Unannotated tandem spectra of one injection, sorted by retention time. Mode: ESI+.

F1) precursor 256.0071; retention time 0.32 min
  118.086:3
  119.090:2
  136.967:4
  139.954:2
  154.978:87
  157.965:3
  172.988:100
  196.040:21
  214.051:4
  214.981:90
  232.992:82
  256.008:3

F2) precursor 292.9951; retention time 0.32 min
  136.967:7
  154.978:75
  172.988:72
  214.981:97
  232.992:100

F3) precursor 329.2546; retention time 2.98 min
  118.086:100
  152.143:3
  170.154:18
  212.176:62
  329.255:4

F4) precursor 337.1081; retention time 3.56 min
  90.976:2
  257.114:15
  279.157:3
  293.727:2
  337.108:100

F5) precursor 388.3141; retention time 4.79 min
  81.070:3
  90.977:3
  95.086:6
  135.117:4
  140.109:2
  181.122:3
  184.889:3
  215.179:4
  233.191:3
  251.201:8
  315.124:3
  319.257:8
  328.263:11
  329.267:100
  388.309:10

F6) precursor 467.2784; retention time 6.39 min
  139.134:1
  166.100:1
  190.988:1
  262.924:2
  313.166:1
  341.208:24
  407.433:1
  467.277:100

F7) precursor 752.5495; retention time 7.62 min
  86.097:13
  125.000:4
  146.982:10
  184.073:100
  569.451:6
  693.445:4

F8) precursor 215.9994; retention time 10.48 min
  87.977:100
  173.989:63

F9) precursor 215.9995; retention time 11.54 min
  87.977:100
  173.989:60
  216.000:3

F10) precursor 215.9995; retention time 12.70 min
  87.977:100
  173.989:57

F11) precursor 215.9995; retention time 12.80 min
  87.077:2
  87.977:100
  173.989:68

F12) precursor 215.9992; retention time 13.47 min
  87.977:100
  107.079:2
  173.988:61
  204.224:2

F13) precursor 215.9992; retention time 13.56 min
  87.977:100
  173.989:60
  175.097:2

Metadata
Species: Tunicata
Acquired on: Q Exactive
Preparation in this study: Frozen tunicate tissue extracted with dichloromethane-methanol (2:1); reverse phase C18 LC, ESI positive, Q Exactive.
Method: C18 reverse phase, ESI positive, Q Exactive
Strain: Didemnum sp 006 RSA SPN Brightorangecrust
Material: tunicate tissue
Extract: dichloromethane-methanol (2:1)
Title: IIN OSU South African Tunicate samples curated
